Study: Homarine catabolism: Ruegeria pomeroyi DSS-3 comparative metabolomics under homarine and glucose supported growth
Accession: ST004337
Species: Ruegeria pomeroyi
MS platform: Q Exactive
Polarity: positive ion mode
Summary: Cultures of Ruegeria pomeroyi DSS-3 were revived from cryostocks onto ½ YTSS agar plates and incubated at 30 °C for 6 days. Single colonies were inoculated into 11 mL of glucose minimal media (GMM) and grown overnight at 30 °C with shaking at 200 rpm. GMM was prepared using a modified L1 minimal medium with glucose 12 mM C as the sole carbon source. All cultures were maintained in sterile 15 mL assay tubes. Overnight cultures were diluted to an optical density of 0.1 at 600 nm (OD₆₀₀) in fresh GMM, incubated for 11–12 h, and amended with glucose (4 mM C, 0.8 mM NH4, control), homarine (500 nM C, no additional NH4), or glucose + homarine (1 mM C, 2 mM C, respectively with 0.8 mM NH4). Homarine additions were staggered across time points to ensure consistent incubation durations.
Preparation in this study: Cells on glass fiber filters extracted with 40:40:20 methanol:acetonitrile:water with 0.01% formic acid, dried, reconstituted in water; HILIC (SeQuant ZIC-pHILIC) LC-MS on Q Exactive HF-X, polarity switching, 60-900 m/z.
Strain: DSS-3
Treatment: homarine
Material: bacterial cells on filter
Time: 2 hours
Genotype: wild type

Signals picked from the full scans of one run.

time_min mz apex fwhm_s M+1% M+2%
6.68 138.0551 1.9e4 46 - -
6.68 120.0559 1.9e4 19 - -
6.68 153.0660 1.9e4 6 - -
6.68 68.0503 1.7e4 9 - -
6.71 154.0864 2.7e4 57 - -
6.71 186.1126 1.6e4 37 - -
6.73 278.2026 2.0e4 44 - -
6.73 212.0329 1.7e4 57 - -
6.80 141.0660 8.3e4 24 - -
6.80 159.0278 6.0e4 21 - -
6.84 133.0635 2.5e4 11 - -
6.84 172.1697 2.3e4 46 - -
6.84 183.0742 2.1e4 26 - -
6.84 138.0493 1.6e4 16 - -
6.88 117.0662 1.7e5 4 - -
6.88 125.0825 1.7e5 4 - -
6.88 154.0976 1.5e5 5 - -
6.88 136.0871 1.4e5 5 - -
6.88 128.0821 1.4e5 4 - -
6.88 114.0666 1.4e5 4 - -
6.88 84.0563 1.4e5 4 - -
6.88 156.0770 1.3e5 6 - -
6.88 85.0767 1.1e5 4 - -
6.88 100.0511 1.1e5 5 - -
6.88 113.0713 1.1e5 4 - -
6.88 115.0870 1.1e5 5 - -
6.88 138.0663 1.1e5 4 - -
6.88 169.1086 1.0e5 5 - -
6.88 127.0868 9.9e4 4 - -
6.88 125.0712 9.7e4 4 - -
6.88 145.0973 8.7e4 4 - -
6.88 126.1029 8.6e4 6 - -
6.88 111.0921 7.4e4 4 - -
6.88 150.1027 6.5e4 5 - -
6.88 206.1033 6.1e4 4 - -
6.88 108.0563 5.8e4 7 - -
6.88 195.0880 5.6e4 4 - -
6.88 130.0613 5.2e4 4 - -
6.88 127.0617 5.2e4 5 - -
6.88 176.0927 5.1e4 4 - -
6.88 103.0507 5.0e4 7 - -
6.88 168.1134 5.0e4 6 - -
6.88 87.0923 4.9e4 4 - -
6.88 69.0455 4.9e4 32 - -
6.88 85.0403 4.5e4 5 - -
6.88 155.0816 3.2e4 4 - -
6.88 128.0708 2.4e4 58 - -
6.88 257.1498 1.9e4 41 - -
6.88 134.1177 1.7e4 31 - -
6.88 226.7892 1.7e4 33 - -
6.88 121.0763 1.7e4 48 - -
6.88 304.2847 1.6e4 29 - -
6.89 139.0503 4.1e4 19 - -
6.89 148.0345 1.8e4 33 - -
6.91 154.0444 1.6e4 58 - -
6.92 172.0969 3.1e4 81 - -
6.92 538.1637 1.9e4 45 - -
6.94 148.0968 1.9e4 29 - -
6.96 96.0813 2.9e4 57 - -
6.97 120.0810 1.9e4 24 - -
6.97 162.1120 1.7e4 17 - -
6.97 226.1076 1.6e4 40 - -
6.99 234.1490 6.9e4 21 - -
6.99 112.0622 5.4e4 21 - -
6.99 226.2108 1.8e4 48 - -
7.00 143.1544 2.0e4 26 - -
7.00 131.1626 1.7e4 14 - -
7.02 137.0821 7.9e4 12 - -
7.02 151.0975 3.4e4 7 - -
7.02 96.0562 3.0e4 27 - -
7.02 153.0660 2.5e4 15 - -
7.02 152.0820 2.5e4 6 - -
7.02 319.0548 2.2e4 62 - -
7.02 108.0561 2.0e4 7 - -
7.02 183.1016 1.9e4 47 - -
7.02 306.1812 1.8e4 20 - -
7.04 294.1184 1.6e4 22 - -
7.05 303.1664 8.2e4 32 - -
7.05 193.0949 5.4e4 43 - -
7.05 140.9592 3.0e4 44 - -
7.05 166.0647 2.3e4 22 - -
7.05 148.0394 1.8e4 26 - -
7.05 120.0908 1.7e4 31 - -
7.07 84.0451 5.6e4 14 - -
7.07 206.0402 2.4e4 12 - -
7.07 106.0753 1.9e4 30 - -
7.08 130.0501 6.4e4 23 - -
7.08 145.0497 2.9e4 15 - -
7.08 184.0581 2.4e4 14 - -
7.10 147.0806 3.2e4 68 - -
7.10 95.0497 2.0e4 31 - -
7.11 86.0970 1.1e5 9 - -
7.13 60.0582 1.0e5 20 - -
7.13 78.9564 3.1e4 26 - -
7.13 120.0658 2.4e4 41 - -
7.13 170.1004 2.1e4 37 - -
7.13 85.1184 1.9e4 8 - -
7.15 168.0656 4.7e4 14 - -
7.15 329.2799 4.6e4 46 - -
7.15 347.3056 1.7e4 7 - -
7.15 259.1476 1.6e4 20 - -
7.16 225.2075 1.4e5 104 - -
7.16 120.0780 3.9e4 22 - -
7.16 166.0832 3.1e4 26 - -
7.16 186.2218 2.0e4 62 - -
7.16 367.0942 2.0e4 16 - -
7.18 152.1009 1.1e5 27 - -
7.18 356.8807 2.7e4 24 - -
7.18 474.8935 2.1e4 9 - -
7.18 189.0734 2.1e4 31 - -
7.18 155.0816 1.7e4 16 - -
7.18 195.1098 1.7e4 13 - -
7.19 188.1283 2.5e4 56 - -
7.19 102.0344 2.4e4 10 - -
7.19 98.0969 2.3e4 31 - -
7.19 176.0660 2.2e4 14 - -
7.19 119.0839 1.7e4 18 - -
7.21 199.1806 2.1e4 59 - -
7.21 244.1182 2.0e4 47 - -
7.21 219.1044 1.8e4 9 - -
7.21 224.1646 1.7e4 55 - -
7.22 144.1020 9.6e4 18 - -
7.22 119.0717 6.5e4 27 - -
7.22 153.0739 4.7e4 67 - -
7.22 332.1623 2.3e4 20 - -
7.22 87.0640 1.9e4 26 - -
7.24 118.0519 7.4e4 4 - -
7.24 180.1021 2.5e4 10 - -
7.24 275.1036 2.3e4 26 - -
7.24 244.1909 2.2e4 60 - -
7.25 198.1254 1.1e5 21 - -
7.25 87.1371 9.0e4 16 - -
7.25 112.0761 3.3e4 19 - -
7.25 188.0320 2.6e4 29 - -
7.25 139.0947 2.6e4 18 - -
7.25 103.9561 2.1e4 26 - -
7.25 108.0575 1.7e4 13 - -
7.27 172.9767 8.5e4 19 - -
7.27 250.1781 2.7e4 66 - -
7.27 115.1234 2.4e4 26 - -
7.28 152.0707 1.9e5 17 - -
7.28 87.0939 5.0e4 5 - -
7.28 158.0813 4.1e4 33 - -
7.28 110.0605 2.9e4 12 - -
7.30 86.1299 1.5e5 16 - -
7.30 202.2114 3.3e4 13 - -
7.30 243.2069 2.1e4 6 - -
7.30 106.0753 1.7e4 8 - -
7.31 65.1099 2.9e4 12 - -
7.31 270.1484 2.2e4 26 - -
7.31 123.8792 1.9e4 17 - -
7.33 228.0844 3.2e4 16 - -
7.33 84.9291 2.9e4 18 - -
7.33 96.0813 2.9e4 13 - -
7.33 139.0917 2.7e4 21 - -
7.33 143.1180 2.6e4 21 - -
7.33 85.3372 2.5e4 15 - -
7.35 127.0729 1.3e5 92 - -
7.35 206.1024 5.4e4 19 - -
7.35 265.1365 5.3e4 8 - -
7.35 151.0968 2.7e4 15 - -
7.36 175.1015 1.3e5 16 - -
7.36 126.1590 1.1e5 14 - -
7.36 87.0940 1.0e5 5 - -
7.36 180.0570 7.7e4 18 - -
7.36 536.1653 5.6e4 38 - -
7.36 162.0088 5.5e4 54 - -
7.36 182.0481 2.2e4 35 - -
7.38 396.3949 4.8e4 14 - -
7.38 143.1854 3.6e4 21 - -
7.38 226.7862 3.5e4 17 - -
7.38 164.0070 3.2e4 15 - -
7.38 98.9847 2.3e4 7 - -
7.39 445.1649 4.5e4 27 - -
7.39 95.0861 4.3e4 42 - -
7.39 76.0764 3.5e4 21 - -
7.41 228.0916 7.6e4 8 - -
7.41 454.3827 2.7e4 7 - -
7.41 109.1016 2.5e4 19 - -
7.41 199.1696 2.2e4 9 - -
7.42 155.0043 9.0e4 16 - -
7.42 99.0253 8.7e4 10 - -
7.42 158.0750 7.4e4 14 - -
7.42 232.0923 7.3e4 11 - -
7.42 233.9148 3.6e4 29 - -
7.42 142.0864 2.7e4 62 - -
7.42 155.1179 2.4e4 34 - -
7.44 99.0383 5.6e4 13 - -
7.44 294.1183 4.0e4 16 - -
7.44 128.0708 3.1e4 6 - -
7.44 217.1073 2.7e4 26 - -
7.45 235.0937 5.7e4 12 - -
7.45 235.9131 3.5e4 32 - -
7.45 60.0675 2.9e4 30 - -
7.45 193.1587 2.6e4 9 - -
7.47 102.0554 5.2e4 20 - -
7.47 156.1021 5.2e4 122 - -
7.47 316.1005 4.8e4 18 - -
7.47 227.0651 4.4e4 11 - -
7.47 161.0124 4.2e4 13 - -
7.47 198.1288 4.2e4 13 - -
7.47 231.0545 4.1e4 11 - -
7.47 143.1544 2.7e4 14 - -
7.47 104.0374 2.5e4 10 - -
7.47 98.0969 2.1e4 7 - -
7.49 107.0721 1.9e5 12 - -
7.49 106.0867 1.9e5 88 - -
7.49 150.0584 8.8e4 14 - -
7.49 234.0928 8.4e4 14 - -
7.49 61.0485 4.1e4 32 - -
7.49 262.1244 2.3e4 7 - -
7.50 154.0863 2.2e4 10 - -
7.52 179.0485 6.0e4 20 - -
7.52 90.0457 4.9e4 13 - -
7.52 85.0516 3.0e4 8 - -
7.52 133.0636 2.8e4 10 - -
7.52 151.0969 2.6e4 6 - -
7.53 125.1074 6.5e4 99 - -
7.53 94.0657 6.3e4 66 - -
7.53 154.0771 4.0e4 19 - -
7.53 208.1698 3.8e4 8 - -
7.53 276.1079 3.6e4 26 - -
7.53 279.1591 3.0e4 82 - -
7.55 197.0413 9.6e4 16 - -
7.55 73.0403 9.3e4 15 - -
7.55 222.1489 3.4e4 6 - -
7.55 115.0506 3.0e4 10 - -
7.55 174.1257 2.9e4 7 - -
7.55 78.9564 2.5e4 7 - -
7.56 139.1231 5.7e4 125 - -
7.56 216.0667 3.7e4 57 - -
7.56 64.0303 2.9e4 14 - -
7.56 84.0581 2.6e4 7 - -
7.58 234.1854 3.8e4 7 - -
7.58 106.9477 3.6e4 8 - -
7.58 147.0805 3.4e4 33 - -
7.58 103.9561 2.7e4 19 - -
7.59 180.3804 5.0e4 18 - -
7.59 181.6460 4.4e4 16 - -
7.59 136.9944 4.2e4 16 - -
7.59 226.7828 3.8e4 21 - -
7.59 147.9838 3.6e4 23 - -
7.59 96.0813 3.2e4 22 - -
7.61 64.0166 1.9e5 51 - -
7.61 119.9917 1.3e5 16 - -
7.61 115.9480 5.1e4 15 - -
7.61 224.1281 4.9e4 17 - -
7.61 226.1592 3.5e4 41 - -
7.61 168.0659 3.2e4 19 - -
7.61 154.0443 2.9e4 12 - -
7.62 142.0802 5.3e4 30 - -
7.62 177.0629 5.3e4 8 - -
7.62 150.9646 3.9e4 16 - -
7.62 106.0753 3.6e4 18 - -
7.64 239.0647 1.1e5 14 - -
7.64 165.9880 1.1e5 12 - -
7.64 191.1108 1.0e5 55 - -
7.64 152.0474 6.4e4 126 - -
7.64 222.1127 5.4e4 25 - -
7.64 100.9372 4.8e4 21 - -
7.64 356.8806 4.0e4 12 - -
7.64 193.1336 3.4e4 21 - -
7.64 250.1781 3.4e4 20 - -
7.64 163.0011 3.3e4 14 - -
7.64 198.1280 3.0e4 17 - -
7.65 180.9664 5.1e4 6 - -
7.65 115.0951 4.1e4 17 - -
7.65 124.0414 2.6e4 17 - -
7.67 104.9685 4.4e4 14 - -
7.67 112.0622 2.9e4 10 - -
7.69 250.0512 1.7e5 67 - -
7.69 60.0582 1.7e5 62 - -
7.69 172.1162 1.7e5 175 - -
7.69 62.0731 8.8e4 10 - -
7.69 229.1993 4.1e4 113 - -
7.69 537.1662 3.4e4 15 - -
7.69 112.1125 3.4e4 37 - -
7.69 60.0816 2.9e4 25 - -
7.69 213.0938 2.9e4 8 - -
7.69 158.1541 2.8e4 20 - -
7.69 122.5474 2.2e4 25 - -
7.70 62.9825 7.7e4 72 - -
7.70 128.0709 3.2e4 24 - -
7.70 124.4599 2.7e4 9 - -
7.70 180.1021 2.4e4 17 - -
7.72 146.0817 2.8e4 17 - -
7.72 148.0395 2.1e4 50 - -
7.73 278.9034 7.2e4 19 - -
7.73 236.0730 6.2e4 66 - -
7.73 329.2799 3.7e4 77 - -
7.73 185.1284 3.6e4 46 - -
7.73 235.9131 3.2e4 14 - -
7.73 274.2742 3.1e4 47 - -
7.73 212.0328 2.9e4 13 - -
7.73 367.0942 2.1e4 31 - -
7.75 113.1077 1.1e5 18 - -
7.75 125.1070 7.8e4 17 - -
7.75 396.3950 3.2e4 40 - -
7.75 84.0581 2.4e4 26 - -
7.76 119.1263 1.2e5 20 - -
7.76 139.0503 8.1e4 9 - -
7.76 400.8875 5.4e4 82 - -
7.76 148.1121 3.2e4 8 - -
7.76 171.1381 3.1e4 21 - -
7.76 103.9561 2.0e4 25 - -
7.78 128.9537 1.5e5 73 - -
7.78 62.0731 8.8e4 8 - -
7.78 235.0806 7.0e4 38 - -
7.78 144.9276 5.1e4 26 - -
7.78 189.0734 3.2e4 10 - -
7.78 396.9159 2.5e4 15 - -
7.80 123.7418 4.5e4 14 - -
7.80 125.1096 4.0e4 15 - -
7.80 218.9366 3.7e4 42 - -
7.80 153.0739 3.4e4 101 - -
7.80 288.2894 2.7e4 11 - -
7.80 151.0867 2.4e4 8 - -
7.80 400.2443 2.3e4 18 - -
7.81 120.1021 7.9e4 13 - -
7.81 405.1996 2.9e4 10 - -
7.81 142.0864 2.2e4 11 - -
7.81 164.0071 2.1e4 9 - -
7.81 165.1469 1.6e4 39 - -
7.83 100.1126 1.8e5 37 - -
7.83 332.0967 9.1e4 10 - -
7.83 192.1749 2.7e4 10 - -
7.83 316.2848 2.6e4 12 - -
7.83 244.1910 2.4e4 45 - -
7.83 111.0669 2.3e4 13 - -
7.83 170.1289 1.8e4 10 - -
7.84 307.0439 1.1e5 17 - -
7.84 73.0404 7.7e4 87 - -
7.84 130.0865 4.3e4 53 - -
7.84 420.3322 2.8e4 10 - -
7.84 332.1857 2.1e4 24 - -
7.84 314.1464 2.1e4 22 - -
7.84 95.0190 1.9e4 10 - -
7.86 113.1078 7.4e4 8 - -
7.86 155.0540 6.7e4 8 - -
7.86 141.0659 5.1e4 22 - -
7.86 143.1544 3.3e4 65 - -
7.86 126.0915 2.7e4 17 - -
7.86 332.1625 1.9e4 5 - -
7.87 191.0850 6.0e4 14 - -
7.87 182.0483 2.8e4 16 - -
7.87 372.1516 2.8e4 12 - -
7.87 133.0722 2.5e4 13 - -
7.87 98.0969 2.1e4 24 - -
7.87 266.0999 2.1e4 17 - -
7.87 262.1243 1.8e4 8 - -
7.89 112.0622 3.8e4 23 - -
7.89 228.2324 2.6e4 19 - -
7.89 197.1284 2.3e4 32 - -
7.89 275.1037 2.0e4 9 - -
7.89 156.1384 1.9e4 16 - -
7.89 277.0954 1.9e4 9 - -
7.89 131.1626 1.8e4 7 - -
7.89 316.1009 1.8e4 4 - -
7.90 191.0896 1.6e5 19 11 -
7.90 152.0568 6.2e4 18 - -
7.90 335.9852 5.3e4 12 - -
7.90 105.0678 2.5e4 11 - -
7.90 284.0989 2.2e4 12 - -
7.90 342.2025 2.2e4 16 - -
7.90 327.1410 2.1e4 11 - -
7.90 224.1645 1.7e4 24 - -
7.92 188.0320 3.2e4 16 - -
7.92 87.0640 2.1e4 16 - -
7.93 208.1162 1.9e5 17 10 -
7.93 205.0974 1.1e5 16 - -
7.93 337.9831 5.1e4 12 - -
7.93 140.0344 2.5e4 43 - -
7.93 680.4803 2.2e4 10 - -
7.93 439.8911 2.1e4 9 - -
7.95 188.0708 9.9e4 13 - -
7.95 208.1334 4.3e4 26 - -
7.95 167.1068 1.7e4 70 - -
7.97 141.0340 3.7e4 15 - -
7.97 162.1118 2.0e4 41 - -
7.97 148.0970 2.0e4 15 - -
7.98 184.0719 1.7e4 10 - -
8.00 138.1365 1.0e5 13 - -
8.00 142.0802 5.9e4 12 - -
8.00 270.0915 2.7e4 12 - -
8.02 166.0500 4.1e4 46 - -
8.05 142.1228 2.2e4 23 - -
8.06 355.3683 1.8e4 57 - -
8.06 186.1855 1.6e4 12 - -
8.08 509.7511 2.0e4 27 - -
8.08 198.1126 1.7e4 43 - -
8.09 93.1378 1.2e5 23 - -
8.09 612.6972 2.2e4 25 - -
8.09 83.0862 2.2e4 37 - -
8.11 138.1366 1.4e5 8 - -
8.13 123.1000 1.6e5 15 - -
8.13 114.9869 3.9e4 22 - -
8.14 137.1303 3.8e4 18 - -
8.14 610.6997 3.0e4 22 - -
8.14 513.7470 2.7e4 28 - -
8.14 92.1316 2.7e4 27 - -
